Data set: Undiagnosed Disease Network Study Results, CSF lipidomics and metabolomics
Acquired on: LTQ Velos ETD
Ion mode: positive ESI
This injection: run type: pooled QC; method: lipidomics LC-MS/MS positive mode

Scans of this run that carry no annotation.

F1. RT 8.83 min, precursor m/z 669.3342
369.1848 100 | 613.2722 91 | 557.2091 52 | 669.3353 38 | 313.1217 34 | 181.0270 19 | 283.1109 12 | 245.0952 8 | 501.1468 4 | 189.0322 3 | 383.2007 3 | 227.0482 3 | 339.1738 3 | 353.1898 2 | 297.1266 2 | 257.0594 2 | 295.1115 2 | 241.0638 2 | 239.0476 1 | 327.1384 1 | 175.0169 1 | 231.0803 1

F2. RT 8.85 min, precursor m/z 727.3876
669.3738 100 | 709.5326 58 | 708.5977 27 | 667.5601 17 | 621.2872 16 | 603.1067 14 | 478.3795 14 | 469.3972 13 | 664.3834 12 | 692.4938 11 | 683.5586 11 | 597.2151 11 | 598.3895 9 | 500.2856 9 | 642.0444 9 | 197.1902 9 | 471.1955 9 | 567.5150 9 | 697.5812 8 | 626.2216 8 | 624.2695 8 | 651.4125 8 | 644.1138 8 | 157.0915 7 | 701.8827 7 | 705.4299 7 | 658.8513 7 | 467.2718 7 | 637.5670 6 | 457.4258 6 | 631.6414 6 | 694.0218 6 | 517.4512 6 | 396.1912 6 | 653.3103 6 | 475.0295 6

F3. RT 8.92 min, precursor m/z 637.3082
581.2441 100 | 525.1813 39 | 393.0883 16 | 637.2999 11 | 337.0255 7 | 353.1895 6 | 469.1190 5 | 147.1175 1 | 295.1105 1 | 239.0479 1

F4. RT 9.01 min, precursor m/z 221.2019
203.1371 100 | 161.1047 22 | 175.1740 21 | 163.1544 18 | 193.2056 16 | 179.1723 14 | 133.0362 12 | 165.1136 12 | 147.0884 11 | 125.1247 10 | 135.0952 8 | 177.1264 8 | 149.1315 7 | 204.2072 7 | 137.1374 5 | 185.1245 5 | 151.1460 5 | 162.0228 4 | 136.0743 4 | 111.1232 4 | 139.0635 3 | 121.1164 3 | 81.0539 3 | 119.0899 2

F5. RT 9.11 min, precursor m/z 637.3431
637.3461 100 | 353.1897 99 | 581.2892 88 | 525.2276 23 | 581.2169 16 | 165.0320 14 | 297.1267 12 | 525.1609 8 | 241.0638 8 | 393.0890 6 | 229.1002 3 | 337.0259 2 | 239.0846 2 | 469.1599 2 | 469.1181 1 | 147.1175 1

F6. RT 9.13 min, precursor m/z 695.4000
637.3448 100 | 695.3975 49 | 581.2820 16 | 353.1891 5 | 638.3430 1

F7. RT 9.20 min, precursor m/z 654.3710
637.3588 100 | 654.3787 22 | 636.4603 11 | 594.1272 6 | 598.2530 6 | 596.4526 5 | 569.0448 5 | 595.2021 3 | 569.8658 3 | 619.1765 3 | 610.2872 2 | 184.1129 2 | 505.2971 2 | 615.8163 2 | 577.4690 2 | 617.9854 2 | 614.8784 2 | 629.2087 2 | 309.3452 1 | 597.2797 1 | 625.4465 1 | 475.1470 1 | 541.0085 1 | 624.4931 1 | 622.2853 1 | 638.0950 1 | 517.4489 1 | 349.0973 1 | 533.2125 1 | 581.7438 1 | 611.0958 1

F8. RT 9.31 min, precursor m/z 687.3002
631.2378 100 | 575.1752 80 | 387.1507 67 | 331.0875 23 | 687.3007 23 | 198.9931 19 | 519.1125 16 | 239.0477 2 | 275.0244 2 | 245.0956 2 | 147.1177 1 | 189.1643 1

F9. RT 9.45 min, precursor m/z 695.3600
184.0742 100 | 185.0783 11 | 457.1937 6 | 194.0462 4 | 158.8657 4 | 248.7561 4 | 104.9181 4 | 618.0306 4 | 231.0633 4 | 691.8954 4 | 506.1756 3 | 96.0361 3

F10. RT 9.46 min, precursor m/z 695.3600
184.0622 100 | 677.4685 70 | 635.2531 57 | 637.3177 34 | 659.4093 21 | 509.3570 17 | 619.7370 17 | 657.1274 15 | 621.3566 14 | 613.1675 14 | 650.9424 12 | 665.3558 12 | 607.2266 11 | 610.1231 11 | 565.2808 11 | 567.4038 10 | 467.2170 10 | 660.3845 10 | 413.3237 10 | 627.3316 10 | 457.4045 10 | 581.3793 9 | 451.4259 9 | 437.2125 8 | 365.0971 8 | 185.0617 8 | 678.3047 8 | 545.0408 8 | 405.3190 8 | 395.1699 7 | 255.0645 7 | 414.3031 7 | 521.2827 6 | 623.0884 6 | 668.5602 6 | 663.4623 6

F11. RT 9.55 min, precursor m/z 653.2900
597.2230 100 | 653.2851 85 | 541.1598 32 | 329.0988 8 | 409.0653 6 | 385.1615 4 | 485.0974 1 | 99.0265 1

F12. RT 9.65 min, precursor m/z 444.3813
342.2614 100 | 427.3314 29 | 384.1791 4 | 385.0699 4 | 409.2112 4 | 426.3338 4 | 343.1891 3 | 399.1952 2 | 386.3280 2 | 398.2894 2 | 325.3813 2 | 285.3086 2 | 382.2413 2 | 412.3114 1 | 312.1233 1 | 257.2334 1 | 360.1956 1 | 247.1516 1 | 306.7581 1 | 403.1613 1

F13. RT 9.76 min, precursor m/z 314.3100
297.2939 100 | 296.3333 20 | 298.0223 2 | 254.1327 2 | 264.3222 1 | 253.2002 1

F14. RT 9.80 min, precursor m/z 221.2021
203.1640 100 | 161.0309 19 | 179.2060 19 | 163.1610 16 | 204.1700 16 | 164.9220 10 | 193.0902 10 | 162.0105 9 | 109.1404 8 | 125.1159 8 | 149.1577 7 | 139.1128 6 | 133.1635 6 | 147.1165 6 | 185.1038 5 | 123.1425 5 | 145.1391 5 | 121.1278 4 | 111.1452 4 | 151.1388 3 | 189.0717 3 | 191.1956 2 | 150.1576 2

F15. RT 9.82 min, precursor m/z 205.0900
149.0747 100 | 187.1152 60 | 163.1349 48 | 177.1996 45 | 145.1840 44 | 121.0862 22 | 159.1314 18 | 202.1756 13 | 163.9353 9 | 147.1353 8 | 178.2229 4 | 95.1023 3 | 105.0018 3 | 134.1772 2 | 109.1098 2

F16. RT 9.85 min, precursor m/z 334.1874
317.1516 100 | 171.1922 52 | 100.9957 41 | 316.1824 38 | 115.0581 36 | 113.0515 29 | 169.1619 23 | 149.0277 21 | 111.0842 19 | 267.1857 19 | 299.1378 19 | 109.1269 18 | 167.1864 17 | 123.1519 15 | 157.1526 14 | 257.1508 14 | 274.1540 14 | 141.1012 12 | 204.1587 12 | 131.0426 10 | 183.2150 10 | 155.1367 9 | 95.1079 8 | 203.2193 7 | 271.1076 7 | 275.1570 7 | 139.0712 7 | 293.1398 6 | 277.0955 6 | 165.0982 6 | 243.1005 6 | 199.0711 6 | 187.1915 5 | 227.0906 5 | 137.0472 5 | 289.1585 5

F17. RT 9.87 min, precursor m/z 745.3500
687.3007 100 | 631.2375 64 | 745.3505 23 | 133.0864 12 | 575.1790 11 | 387.1496 8 | 184.0728 7 | 667.5004 7 | 341.8368 6 | 198.7996 6 | 311.0706 6 | 275.1943 5 | 224.8898 4

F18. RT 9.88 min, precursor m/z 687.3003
631.2386 100 | 575.1759 92 | 387.1510 78 | 331.0878 32 | 198.9933 29 | 519.1130 20 | 687.3019 19 | 239.0481 4 | 147.1177 3 | 275.0249 3 | 245.0951 2 | 189.1650 2 | 189.0320 1 | 463.0490 1

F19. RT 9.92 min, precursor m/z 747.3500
689.3066 100 | 688.3212 47 | 687.4382 19 | 729.5509 12 | 739.1671 6 | 728.3461 6 | 686.6541 5 | 659.4089 5 | 730.6432 5 | 562.0941 3 | 355.9307 3 | 713.9415 2 | 694.8107 2 | 561.3536 2 | 643.2886 2 | 702.9057 2 | 548.5038 2 | 712.3130 2 | 657.4770 2 | 559.3370 2 | 631.3138 2 | 716.6189 2 | 717.9274 2 | 617.4416 2 | 701.3511 2 | 399.1622 2 | 627.2893 1 | 721.4831 1 | 684.4532 1 | 715.5485 1 | 711.4554 1 | 581.4611 1 | 487.3613 1 | 534.8687 1 | 553.7896 1 | 691.3824 1

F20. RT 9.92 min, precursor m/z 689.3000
633.2363 100 | 577.1730 88 | 389.1480 71 | 632.2419 33 | 576.1785 30 | 333.0849 29 | 200.9900 24 | 388.1540 23 | 689.2998 21 | 521.1100 18 | 387.1508 18 | 198.9930 13 | 331.0875 9 | 575.1759 9 | 332.0909 8 | 520.1154 6 | 239.0480 4 | 631.2353 4 | 147.1176 3 | 199.9968 3 | 245.0947 3 | 519.1130 3 | 277.0224 2 | 189.0318 2 | 189.1651 2

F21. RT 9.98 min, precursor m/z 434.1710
385.1049 100 | 416.9689 39 | 237.0709 24 | 415.3285 2

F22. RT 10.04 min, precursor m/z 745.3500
727.5358 100 | 687.3532 66 | 728.6672 61 | 685.2369 32 | 686.5730 14 | 701.1678 11 | 715.1245 9 | 555.3312 8 | 660.6364 7 | 667.5557 7 | 725.9214 6 | 657.5388 6 | 736.6976 6 | 713.1620 6 | 689.5078 6 | 615.4818 6 | 702.3471 5 | 383.0968 5 | 676.6308 5 | 706.9357 5 | 655.5223 4 | 682.4227 4 | 710.4459 4 | 647.2700 4 | 309.1529 4 | 617.5447 4 | 353.2283 4 | 717.0379 4 | 443.3285 4 | 313.2882 4 | 573.3726 4 | 503.3227 4 | 183.9053 3 | 641.4615 3 | 683.4484 3 | 461.1132 3

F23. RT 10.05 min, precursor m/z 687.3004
631.2380 100 | 575.1753 90 | 387.1508 75 | 331.0876 32 | 198.9931 26 | 687.3007 20 | 519.1122 19 | 213.0091 4 | 239.0480 3 | 245.0947 3 | 147.1177 2 | 275.0251 2 | 189.0322 2 | 189.1644 1 | 463.0464 1

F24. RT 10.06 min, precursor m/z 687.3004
631.2646 100 | 575.2034 5 | 669.4488 2 | 387.1799 2 | 670.4755 2 | 632.0473 2 | 627.3299 1

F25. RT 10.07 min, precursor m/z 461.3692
205.1060 100 | 206.1121 91 | 163.1175 60 | 223.1390 58 | 162.1113 19 | 401.3481 18 | 191.1127 6 | 400.3422 6 | 204.0998 6 | 164.1019 4 | 190.1066 4 | 163.0956 4 | 192.0965 3 | 149.0243 3 | 136.1072 3 | 134.0907 3 | 443.3613 3 | 442.3535 3 | 133.0847 2 | 222.1327 2 | 174.0860 2 | 461.3723 2 | 191.0901 1 | 173.0797 1 | 135.1008 1

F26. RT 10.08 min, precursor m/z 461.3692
223.1242 100 | 429.3829 67 | 443.3984 32 | 401.3613 24 | 428.3773 24 | 205.1434 19 | 206.1117 12 | 400.3806 7 | 289.1478 6 | 444.2855 5 | 141.1686 5 | 303.1343 4 | 222.1388 4 | 163.0792 4 | 403.3145 3 | 425.2117 2 | 321.1794 2 | 204.1370 2 | 452.6522 2 | 329.1053 2 | 402.3575 1 | 426.2637 1 | 387.1397 1 | 430.4400 1 | 373.3456 1 | 427.3407 1 | 415.3311 1 | 416.9440 1 | 349.1009 1 | 331.3851 1 | 341.2368 1 | 357.1978 1

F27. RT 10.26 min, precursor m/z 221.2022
203.1228 100 | 179.2055 25 | 163.1211 19 | 175.2220 18 | 161.1306 14 | 204.0531 10 | 162.0518 9 | 149.0500 8 | 165.1463 7 | 125.0844 7 | 111.1430 6 | 155.0879 5 | 137.1153 5 | 121.0603 5 | 145.1373 3 | 185.0177 3 | 192.1788 3 | 127.0999 3

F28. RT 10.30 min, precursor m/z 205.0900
149.0737 100 | 163.1514 66 | 187.1390 61 | 145.1045 37 | 123.1440 17 | 202.2264 14 | 161.1988 13 | 121.0561 12 | 159.0614 10 | 173.2031 8 | 147.0320 6 | 117.0901 4 | 188.2033 4 | 194.0089 4 | 107.0730 2 | 164.0119 1 | 134.0486 1 | 99.1186 1

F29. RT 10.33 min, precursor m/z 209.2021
209.1983 100 | 191.0854 66 | 182.2227 21 | 149.1243 21 | 167.0488 15 | 152.1740 12 | 151.1831 9 | 139.1142 8 | 181.1629 6 | 163.1154 4 | 124.1670 4 | 166.1087 3 | 135.1472 2 | 177.1198 2 | 111.0673 2 | 113.1405 2 | 123.0361 1 | 121.1363 1 | 125.1389 1 | 159.1233 1 | 107.0609 1 | 137.0743 1

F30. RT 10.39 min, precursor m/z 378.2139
360.2592 100 | 114.0241 96 | 361.1516 48 | 317.9563 31 | 123.0009 30 | 97.0846 26 | 337.2169 21 | 99.1196 20 | 115.1072 20 | 315.1553 19 | 248.1031 16 | 343.2978 16 | 342.3946 16 | 319.0386 15 | 262.2280 11 | 113.1100 11 | 232.8706 11 | 320.3858 10 | 306.9722 10 | 141.1562 8 | 334.1568 8 | 355.1347 7 | 297.1984 7 | 155.1053 6 | 336.1830 6 | 290.1737 6 | 310.3630 6 | 105.1315 6 | 376.3175 6 | 296.0977 6 | 239.0929 5 | 95.0946 5 | 359.3433 5 | 194.1171 5 | 349.6563 4 | 325.2692 4

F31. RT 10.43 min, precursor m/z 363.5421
90.1267 100 | 204.9404 63 | 114.8618 26 | 292.3580 23 | 336.3169 22 | 304.8787 22 | 119.1515 22 | 161.8208 22 | 254.0332 20

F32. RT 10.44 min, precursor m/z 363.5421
303.1956 100 | 247.2469 85 | 305.1754 60 | 307.2138 53 | 149.0687 50 | 195.1490 38 | 327.3156 36 | 321.0031 32 | 317.1647 31 | 299.3099 29 | 301.2759 27 | 347.6865 26 | 306.3554 25 | 233.2919 21 | 251.1344 21 | 265.1752 19 | 279.1318 19 | 109.1296 18 | 235.0754 18 | 304.1151 16 | 151.1576 16 | 205.1332 16 | 138.9268 15 | 123.1008 15 | 287.2192 14 | 281.0880 13 | 249.1310 13 | 181.1518 13 | 203.1795 12 | 175.1336 12 | 335.1738 12 | 216.9098 11 | 137.0976 11 | 113.0628 11 | 211.0439 11 | 126.1656 11

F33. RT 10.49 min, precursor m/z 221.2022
221.2003 100 | 203.2222 21 | 179.1853 5 | 175.1715 4 | 204.2036 3 | 123.1228 3 | 161.1026 2 | 165.1558 2 | 177.2249 2 | 113.0925 1 | 133.1107 1 | 109.1236 1 | 161.9627 1 | 201.0685 1 | 180.1033 1

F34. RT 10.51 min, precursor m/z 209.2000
191.0847 100 | 149.0836 45 | 167.0383 34 | 182.2291 31 | 192.1417 20 | 139.1053 19 | 163.1096 12 | 124.1001 12 | 151.1329 11 | 153.1365 9 | 135.1152 7 | 133.1421 5 | 113.0478 5 | 166.2028 4 | 125.1108 4 | 181.1361 3 | 140.1147 3 | 107.0889 3 | 177.2289 3 | 99.1043 2 | 109.0288 2 | 123.0394 2 | 95.1039 2 | 206.2511 2

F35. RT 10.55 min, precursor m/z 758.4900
699.9210 100 | 505.2343 99 | 374.2089 57 | 407.2575 51 | 385.2762 36 | 120.9665 26 | 283.2649 17 | 219.1752 17 | 281.0533 10 | 697.9055 10 | 415.0420 8 | 395.2858 8 | 291.0631 8 | 341.0201 8 | 317.0081 7 | 133.0849 7 | 163.1955 7 | 317.9576 6 | 98.1251 6 | 508.0898 6

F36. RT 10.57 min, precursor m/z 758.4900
700.0057 100 | 505.2621 78 | 699.0728 52 | 701.0314 34 | 740.6105 25 | 698.2435 22 | 374.2065 21 | 741.6187 20 | 281.0455 9 | 504.4553 8 | 720.1262 7 | 503.1780 7 | 739.6254 6 | 439.0174 6 | 407.2485 6 | 728.3306 5 | 429.1537 5 | 702.2408 5 | 695.6607 5 | 674.3663 5 | 705.3105 5 | 715.4278 5 | 608.3629 5 | 673.3566 5 | 627.2887 4 | 539.2888 4 | 381.2177 4 | 668.5782 4 | 682.3752 4 | 441.2402 4 | 723.4911 4 | 655.5817 4 | 670.3657 4 | 433.4785 3 | 681.5830 3 | 657.5798 3

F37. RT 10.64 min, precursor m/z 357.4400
339.3430 100 | 225.1751 47 | 298.9193 40 | 269.1973 32 | 283.1393 23 | 296.3145 22 | 239.2049 21 | 197.2220 21 | 313.1681 20 | 321.2834 17 | 213.2521 16 | 297.2298 15 | 253.2108 15 | 257.2435 13 | 265.3229 12 | 183.2139 11 | 203.0631 11 | 266.9286 11 | 217.0897 11 | 107.0821 10 | 311.3641 10 | 211.1848 10 | 294.3434 9 | 161.1212 9 | 263.9430 9 | 243.1645 8 | 227.0256 8 | 300.7381 8 | 323.2501 8 | 207.2104 8 | 338.1527 7 | 201.1887 6 | 195.2112 6 | 355.3209 6 | 199.1217 6 | 320.1197 5

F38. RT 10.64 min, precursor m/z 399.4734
115.0729 100 | 146.0931 27 | 213.0555 18 | 199.0741 12 | 147.0967 9 | 267.1219 7 | 299.1638 3 | 104.0710 3 | 143.0111 3 | 245.8867 2 | 181.0845 2 | 207.0967 2 | 183.0642 2 | 357.2593 2 | 151.0778 2 | 255.1199 2 | 123.0430 2 | 104.8799 2 | 145.9290 2 | 280.2777 2 | 120.0333 2 | 382.9883 2 | 188.9529 1 | 115.0995 1

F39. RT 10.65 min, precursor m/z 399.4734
299.1380 100 | 115.0584 39 | 381.1367 36 | 376.4366 30 | 199.0975 15 | 339.2004 13 | 255.1111 12 | 311.2495 11 | 267.1951 10 | 382.1938 8 | 353.2882 8 | 341.2362 8 | 363.3451 4 | 283.1744 4 | 269.1759 4 | 359.2743 4 | 211.0836 4 | 343.1382 4 | 253.1968 4 | 209.1376 4 | 371.3541 4 | 325.1787 4 | 251.0045 3 | 321.2504 3 | 181.1469 3 | 225.1568 3 | 268.2617 3 | 367.2601 3 | 300.1703 2 | 207.1861 2 | 345.2131 2 | 273.1245 2 | 101.1396 2 | 139.1493 2 | 239.0830 2 | 146.1136 2

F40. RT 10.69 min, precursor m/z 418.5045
376.4576 100 | 377.4611 25 | 357.4417 9 | 98.9756 3 | 375.4505 2 | 358.6624 1 | 117.0775 1 | 358.4021 1 | 109.9355 1 | 99.0445 1
